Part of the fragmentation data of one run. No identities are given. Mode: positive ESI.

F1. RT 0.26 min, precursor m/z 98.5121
71.9513 161
72.9347 214
75.9447 178
87.0041 624
88.0056 731
89.9605 375
90.9477 571
97.0116 999

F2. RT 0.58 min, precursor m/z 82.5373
55.9355 357
56.9545 500
56.9628 500
58.9978 820
60.0430 464
72.0273 606
72.9379 392
77.0079 714
80.0335 999

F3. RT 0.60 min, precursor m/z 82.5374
56.9639 999
58.9971 950
60.9943 229
71.0294 483
71.9511 180
72.9380 106
77.0081 704
79.0064 172
80.0341 934

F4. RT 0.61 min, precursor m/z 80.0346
56.9645 759
58.0158 333
58.0253 177
58.9966 260
59.0279 104
74.9752 125
77.0092 999
80.0345 250

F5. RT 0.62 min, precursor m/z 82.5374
56.9651 999
58.9972 576
59.0026 279
59.9986 403
62.0236 182
68.9932 230
71.0299 653
72.0280 586
74.9745 154
77.0081 893
79.0049 279
80.0362 432
81.0344 202

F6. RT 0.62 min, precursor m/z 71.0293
49.9866 167
58.9975 999
59.0255 61
59.0496 71
61.5712 61
63.7389 107
64.7974 112
65.7339 71
68.0000 112
68.5262 806
69.3269 91
69.4049 61
71.0294 294

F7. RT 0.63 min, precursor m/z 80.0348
56.9643 921
58.9970 272
74.9770 246
77.0081 999
80.0336 182

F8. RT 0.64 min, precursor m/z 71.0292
46.0125 128
49.9884 179
58.9987 973
60.4604 166
68.5252 346
68.5361 282
68.9920 410
71.0298 999

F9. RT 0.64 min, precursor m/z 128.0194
84.9589 31
86.9915 40
100.0231 75
101.0290 24
105.0035 149
118.0347 312
119.0358 29
120.0320 41
120.9817 30
123.0139 999
124.0141 81
125.0121 99

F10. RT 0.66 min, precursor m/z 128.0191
56.9653 66
88.1147 84
92.9829 21
96.0195 47
97.0075 21
100.0210 41
105.0016 100
106.0067 80
107.9749 70
118.0347 285
118.0705 23
118.9222 41
119.0365 64
120.0322 37
120.0380 35
122.9534 129
123.0137 999
124.0135 137
124.0237 27
125.0117 76
128.0222 59

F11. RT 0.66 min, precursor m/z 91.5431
46.9879 340
51.9248 90
58.9971 140
77.0076 999
78.0086 120
81.9776 80

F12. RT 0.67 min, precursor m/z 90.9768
46.9854 624
62.9814 999
77.0087 624
84.3050 687

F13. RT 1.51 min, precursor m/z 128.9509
53.9380 153
55.9345 588
56.9339 115
70.0675 91
71.9288 139
72.9386 67
78.9973 153
82.0641 172
83.0457 96
83.9562 96
84.0888 143
86.0963 115
89.9419 81
97.0064 999
99.0106 67
107.9799 134
108.9504 72
108.9580 143
110.0631 186
116.9692 134
118.9484 120
122.9926 62
123.0156 62
123.9490 291
125.9613 239
125.9796 76
127.0403 234
128.9473 153

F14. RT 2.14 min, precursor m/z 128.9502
55.9347 999
56.9634 83
58.0633 250
68.0514 104
70.0662 90
79.0546 90
80.0516 139
83.0486 111
84.0818 257
89.9078 90
97.0073 645
97.1064 104
100.0741 104
105.0056 291
106.9802 139
108.9627 153
111.0275 194
120.9444 111
123.9503 375
124.9117 104
125.0085 90
125.9624 173
126.9209 180
126.9279 125
126.9694 146
127.0280 97
127.0389 361
128.9505 375

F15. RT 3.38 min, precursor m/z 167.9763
68.9969 103
73.0202 108
80.9465 149
84.9589 819
89.0398 124
92.9044 155
97.0098 232
102.9737 268
110.0601 165
110.9978 165
115.0524 232
115.9746 129
116.9649 417
117.9723 299
118.9617 201
120.9800 458
136.0451 113
138.9900 999
139.9821 165
139.9962 144
140.1706 108
142.9623 124
143.9976 118
144.9596 206
148.0748 144
154.9789 165
157.0013 118
164.0367 170

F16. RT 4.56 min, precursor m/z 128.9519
55.9345 999
67.0412 230
68.0074 83
68.9524 192
72.9373 115
78.9964 135
82.0666 384
84.0432 109
84.0794 160
84.9577 102
85.0800 77
88.0751 115
90.9032 160
96.9898 192
97.0073 954
102.9678 102
107.9468 77
110.0597 83
111.0453 122
115.9624 102
116.9701 154
117.9657 109
120.9650 83
123.9476 135
125.0010 378
125.9623 147
125.9817 77
127.0387 166

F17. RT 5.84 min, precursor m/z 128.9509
45.0334 45
55.9269 52
55.9337 80
56.0582 37
59.0523 85
68.0495 120
71.9290 110
80.0019 47
80.9440 30
81.9429 27
82.0664 122
83.0363 42
84.0833 32
88.0769 120
89.9397 67
95.0187 30
97.0073 999
99.0023 30
101.0788 30
109.9715 45
110.0594 30
111.9632 30
118.9490 30
119.9550 132
120.0232 55
125.9444 55
127.0403 85
128.9492 87

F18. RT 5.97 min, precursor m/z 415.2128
133.0888 21
219.0990 999
220.1022 117
237.1102 157
238.1136 30
260.1220 23

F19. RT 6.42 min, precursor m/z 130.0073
55.9340 54
56.9648 54
57.9310 60
57.9408 36
58.0659 63
68.9540 57
71.9493 30
72.9397 60
78.9966 63
81.0491 72
84.0803 30
86.0939 30
90.9478 51
95.0171 36
95.9520 39
97.0078 999
98.0837 48
105.1391 85
108.9134 42
108.9187 39
108.9291 36
110.9602 45
113.1073 48
122.0223 54
123.0145 42
124.0301 193
125.9600 39
127.9586 36

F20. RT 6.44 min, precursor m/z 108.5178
55.9333 68
60.0429 87
68.9547 141
68.9656 82
72.9371 209
73.9403 82
86.0058 68
87.0038 999
88.0033 92
90.9471 296
95.0122 126
96.0092 369
97.0099 301
99.9508 262
100.9524 68
101.9463 92
105.0148 53
106.0153 184

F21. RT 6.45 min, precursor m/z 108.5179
53.0373 85
72.9372 241
86.0060 146
87.0039 999
90.9482 432
92.8984 90
93.0101 110
94.0623 60
95.9950 90
96.0096 512
96.9610 60
97.0095 291
98.9389 60
99.9470 266
105.0116 105
106.0146 70

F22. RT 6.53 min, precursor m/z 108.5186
56.9645 59
57.9352 53
58.9611 36
59.9585 30
69.0313 40
81.9337 32
81.9404 99
86.0063 34
87.0040 999
90.9463 204
93.0104 34
96.0103 350
97.0096 154
97.9071 65
99.9471 48
105.0372 34
106.0163 97
106.9654 46

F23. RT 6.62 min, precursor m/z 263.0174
91.0537 88
95.0853 113
99.0491 113
102.0907 134
105.0317 145
108.9564 109
110.0386 113
123.1202 219
149.0226 92
155.9987 113
162.0077 92
165.0101 88
165.0208 106
180.0216 201
183.9738 124
185.1406 194
193.0109 113
194.0263 131
194.9881 131
200.0312 134
203.1191 152
211.0291 138
221.0038 113
221.0161 251
242.0635 113
261.1269 92
261.1413 127
263.0164 999

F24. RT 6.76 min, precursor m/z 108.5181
56.9633 59
68.9485 78
72.9364 267
85.0064 39
87.0041 999
88.0206 160
89.9424 75
90.9471 205
92.9527 55
96.0088 364
97.0093 133
97.0234 52
99.0132 55
99.9502 306
99.9934 75
106.0157 78

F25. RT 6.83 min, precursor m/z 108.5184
53.9400 46
55.9331 125
64.9805 180
72.9370 88
76.9269 55
78.9990 52
80.9441 37
86.0063 61
86.9934 180
87.0049 999
88.9515 67
90.9486 430
91.0547 40
95.0093 40
96.0099 289
97.0106 152
97.9529 40
98.9405 37
99.9480 161
101.0203 55
102.9609 40
106.0105 143
106.9653 64

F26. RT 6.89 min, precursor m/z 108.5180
53.0018 48
55.9360 41
56.9652 115
72.9363 57
81.9370 38
82.9358 48
86.0045 134
87.0044 999
88.0245 54
90.9465 248
91.0023 48
94.0125 95
96.0017 105
96.0096 220
97.0088 83
101.0097 70
105.9345 48
106.0145 99
106.9618 70

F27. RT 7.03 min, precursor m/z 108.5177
55.9342 124
56.9647 84
57.9337 112
72.9367 168
85.0497 72
86.0063 204
86.9383 96
87.0047 999
88.9534 52
90.9475 372
91.0538 108
96.0095 424
97.0096 424
97.0296 280
98.0155 184
102.9581 124
106.0151 120

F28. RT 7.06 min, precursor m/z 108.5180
55.9336 114
56.9630 77
60.0454 121
72.9379 151
81.9364 162
84.0279 55
86.0062 70
87.0035 999
90.9452 99
94.0129 176
94.0333 99
96.0096 264
97.0061 224
97.9915 77
99.9519 154
102.9580 77
106.0150 62
106.9613 110

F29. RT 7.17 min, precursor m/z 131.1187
55.9335 140
56.9357 56
57.0583 76
70.0639 220
71.9286 48
72.9362 48
75.0096 108
75.0276 104
78.9963 128
84.0667 48
84.0818 172
86.0952 160
88.0098 60
88.0776 152
90.0660 88
90.9017 88
92.9014 92
96.9960 304
97.0072 999
98.0812 48
98.8790 104
99.0022 72
108.9139 184
108.9593 80
115.0230 56
120.0260 320
126.9252 48
131.1185 715

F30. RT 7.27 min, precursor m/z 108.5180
55.9356 191
72.9369 156
81.9375 78
87.0040 999
87.0350 143
89.9501 70
90.9472 235
93.0194 126
96.0095 274
97.0088 182
97.0267 56
97.9541 135
99.9512 413
99.9698 78
106.9639 161

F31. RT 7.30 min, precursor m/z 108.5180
55.9342 161
57.9353 68
72.9375 79
77.9574 79
81.9363 79
87.0048 999
87.0370 56
90.9407 56
90.9484 417
91.0543 68
96.0102 244
97.0092 297
97.0168 49
97.9331 75
102.9443 120
104.9591 169
105.9311 53
106.9600 60

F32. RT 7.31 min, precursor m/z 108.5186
45.0342 45
55.9338 106
68.9501 75
72.9359 120
77.0375 47
81.9378 67
84.9565 47
86.0051 42
87.0049 999
90.9469 282
96.0091 193
97.0090 279
99.9494 148
101.0212 73
106.0150 70
106.9633 56

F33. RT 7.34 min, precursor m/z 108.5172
55.9343 71
56.9639 56
57.9328 99
72.9367 205
86.0062 71
87.0039 999
89.9402 68
90.9487 391
90.9910 53
91.9353 40
96.0093 388
97.0084 214
97.0948 68
99.0109 53
99.9479 152
105.9381 56
106.0129 40
106.9640 90

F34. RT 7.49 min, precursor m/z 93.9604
52.0317 175
53.0028 280
53.0382 999
61.9260 158
71.0295 210
79.0067 158
79.0408 158
83.0167 701
84.0114 280

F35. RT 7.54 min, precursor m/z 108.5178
53.0399 46
56.9656 78
60.0433 64
72.9380 188
81.9389 120
81.9580 85
87.0047 999
90.9465 517
90.9565 213
91.0553 53
92.9832 53
96.0085 262
97.0095 135
97.0300 64
99.9482 142
101.9508 99
106.0150 142

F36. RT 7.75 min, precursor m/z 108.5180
55.9340 93
56.9640 103
72.9364 289
86.0060 186
87.0050 999
88.0234 78
89.9386 83
90.9487 637
93.0123 73
93.0201 78
93.9548 93
96.0103 500
97.0098 543
98.9644 181
99.9470 152
99.9539 157
106.0146 264

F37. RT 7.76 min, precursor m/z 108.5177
55.9354 83
56.9648 71
67.9493 52
72.9366 89
84.0034 40
86.0062 166
87.0044 999
88.0065 132
89.9402 95
90.9459 323
90.9544 117
94.0129 105
95.0745 55
96.0114 437
96.0242 55
97.0100 277
99.0139 37
99.9476 92
104.9609 55
106.0147 95

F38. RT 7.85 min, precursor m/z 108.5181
57.9349 227
65.0366 71
68.9936 51
72.9372 196
82.0644 133
86.0052 86
86.9496 47
87.0038 999
88.0038 55
88.9519 47
90.9500 341
91.0239 47
91.0580 114
91.9541 51
93.0149 110
93.0558 94
93.9129 82
93.9560 102
96.0090 145
97.0099 392
98.0187 137
99.0130 67
99.9474 71
105.9320 51
106.0147 172

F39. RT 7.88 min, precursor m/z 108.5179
55.9340 145
56.9652 59
67.0536 67
70.9426 63
72.9363 204
80.9500 171
87.0046 999
88.9526 119
89.9386 78
90.9488 201
92.9453 52
93.0583 104
95.9420 63
96.0101 357
97.0094 253
99.9494 111
101.9511 63
106.0157 134

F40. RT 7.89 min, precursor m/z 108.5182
53.0391 51
55.0534 30
55.9345 37
56.9649 65
67.0430 75
67.0535 34
72.9376 105
86.0060 62
87.0040 999
88.0046 75
90.9477 196
91.0519 37
93.0579 32
96.0098 286
97.0094 303
99.0123 24
99.9467 56
104.0155 58
105.0134 54
106.9609 34

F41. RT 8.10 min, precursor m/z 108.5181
55.9344 118
56.9640 118
57.9346 358
72.9377 203
86.0075 203
87.0038 999
87.8698 108
89.0709 137
89.9797 99
90.9145 75
90.9479 226
92.9887 75
96.0099 486
97.0099 547
99.9475 226
102.9531 99
106.0160 170
106.9649 123

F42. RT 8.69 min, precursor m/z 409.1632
79.0543 70
81.0719 120
93.0706 61
95.0847 68
105.0695 80
138.0567 49
144.0975 45
165.0859 50
174.0821 47
221.7806 66
225.1636 56
227.1779 47
245.0843 52
263.0394 52
263.1762 47
316.2698 57
344.1219 47
348.2224 49
349.1878 45
368.1478 54
373.1932 66
373.2393 76
375.2201 122
375.2388 50
379.3128 56
407.1814 109
407.2382 99
409.1610 999

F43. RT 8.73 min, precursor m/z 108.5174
55.9344 85
56.9658 111
73.9287 72
81.9355 145
87.0038 999
90.9472 357
93.0097 77
96.0106 544
97.0083 489
97.0274 89
98.0124 98
98.9679 221
99.9496 106
102.9534 98
106.0144 123
106.9651 123

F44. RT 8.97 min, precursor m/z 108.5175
53.0392 95
54.9370 78
57.9341 71
72.9375 244
86.0066 64
87.0049 999
90.9476 234
94.0417 54
96.0099 183
97.0092 366
99.9471 78
105.9764 78
106.0214 149
106.9629 85
107.0119 71

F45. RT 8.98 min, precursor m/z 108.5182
53.9389 55
72.9367 176
84.0155 82
86.0042 73
87.0041 999
88.0066 140
90.9493 109
93.9549 52
96.0117 270
97.0093 134
97.9537 39
99.9495 137
106.0155 115
106.9614 79

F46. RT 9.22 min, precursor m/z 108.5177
55.9322 131
60.0431 148
81.9366 76
86.0071 67
86.9114 76
87.0040 999
90.9476 135
92.9492 76
93.0433 89
93.9575 72
96.0093 468
97.0092 341
99.0124 67
99.9519 76
105.0149 126
106.0135 80
106.9613 89

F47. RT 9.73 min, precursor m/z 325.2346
55.0535 44
81.0697 52
87.9676 69
91.0535 43
95.0494 89
95.0858 56
99.0454 87
101.0618 67
107.0552 43
109.0278 38
109.1040 60
123.0473 63
123.1161 43
129.0744 54
139.0841 39
145.1037 39
152.0392 51
152.0650 50
153.0649 47
184.9662 94
187.1331 43
191.1877 44
207.2282 48
234.0411 42
243.1370 42
253.0621 42
265.2318 40
325.2346 999

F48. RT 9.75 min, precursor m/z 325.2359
81.0382 45
83.0838 42
93.0692 64
95.0859 107
97.0994 54
99.0444 45
105.0681 40
107.0841 57
109.1008 47
110.1050 47
112.1188 41
119.0815 50
123.1169 45
133.0631 44
171.1168 57
211.1544 41
225.1842 47
230.2054 48
248.2128 44
259.1771 47
261.2240 45
265.2210 44
267.2089 45
267.2191 46
281.2277 52
290.2173 50
305.2110 44
325.2344 999

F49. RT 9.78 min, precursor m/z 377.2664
79.0542 37
85.0310 40
91.0549 27
93.0690 56
95.0887 61
105.0695 30
107.0890 46
109.1039 40
119.0852 32
121.0627 31
133.1002 27
147.0812 45
171.1139 48
174.0893 28
175.1433 27
177.0589 35
185.0387 43
192.1001 32
195.1301 38
217.1752 28
239.1753 39
241.1958 39
267.2174 28
272.2427 28
358.2974 30
359.2287 33
375.2532 53
377.2645 999

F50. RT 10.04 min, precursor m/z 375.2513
74.0097 39
85.0276 30
91.0549 40
93.0699 40
95.0885 76
99.0817 35
111.0803 61
111.0870 29
113.0899 42
123.0793 37
135.0818 69
139.0741 29
141.0274 42
145.0942 54
147.0827 39
151.0375 75
177.0514 68
191.0702 999
191.1557 30
192.0731 108
193.0828 30
261.2508 56
275.2130 46
291.2459 30
333.1653 42
359.2611 45
373.2372 106
373.2696 39

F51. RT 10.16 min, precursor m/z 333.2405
79.0543 50
80.0492 41
81.0697 90
83.0846 51
93.0709 45
95.0855 32
96.9978 35
121.1046 39
123.1216 50
125.0572 34
131.0848 57
135.1232 46
145.1030 33
147.0920 42
151.0756 80
159.1209 40
176.0701 41
177.1192 75
179.1495 58
221.1518 34
249.1893 36
277.2166 33
292.2486 32
297.2649 32
314.2462 48
315.2679 32
331.2234 77
333.2392 999

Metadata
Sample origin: Dictyotales
Instrument: UHPLC-ESI-MS qTof
Preparation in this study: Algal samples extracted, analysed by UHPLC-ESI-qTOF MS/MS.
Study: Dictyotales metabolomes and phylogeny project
